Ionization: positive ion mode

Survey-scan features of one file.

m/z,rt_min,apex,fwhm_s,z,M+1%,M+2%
423.359,16.65,1.3e2,10,-,-,-
460.378,16.65,1.0e2,3,-,-,-
405.318,16.65,7.5e1,15,-,-,-
470.371,16.65,6.2e1,3,-,-,-
706.525,16.65,5.8e1,5,-,-,-
353.293,16.65,5.6e1,11,-,-,-
561.504,16.66,1.8e2,5,-,-,-
547.493,16.66,1.8e2,7,-,-,-
414.279,16.66,1.7e2,5,-,-,-
261.152,16.66,1.3e2,4,-,-,-
685.588,16.66,1.1e2,8,-,-,-
415.302,16.66,1.1e2,10,-,-,-
429.245,16.66,1.0e2,3,-,-,-
611.629,16.66,8.3e1,10,-,-,-
663.482,16.66,8.2e1,5,-,-,-
815.632,16.66,4.8e1,5,-,-,-
620.452,16.66,4.4e1,4,-,-,-
891.702,16.66,3.7e1,4,-,-,-
583.599,16.67,1.4e2,11,-,-,-
541.550,16.67,9.6e1,13,-,-,-
665.674,16.67,9.3e1,7,-,-,-
411.368,16.67,9.2e1,4,-,-,-
447.362,16.68,1.9e2,19,-,-,-
453.411,16.68,1.4e2,10,-,-,-
663.655,16.68,1.1e2,6,-,-,-
407.341,16.68,9.9e1,4,-,-,-
434.370,16.68,9.2e1,4,-,-,-
556.580,16.68,8.7e1,13,-,-,-
703.679,16.68,6.3e1,3,-,-,-
476.417,16.68,1.4e2,12,-,-,-
439.398,16.68,1.3e2,4,-,-,-
467.432,16.68,1.2e2,3,-,-,-
625.532,16.68,1.1e2,7,-,-,-
783.585,16.68,9.3e1,3,-,-,-
718.711,16.68,7.3e1,3,-,-,-
705.700,16.68,5.2e1,3,-,-,-
610.622,16.69,1.9e2,6,-,-,-
461.382,16.69,1.6e2,56,-,-,-
587.519,16.69,1.5e2,4,-,-,-
511.499,16.69,1.5e2,23,-,-,-
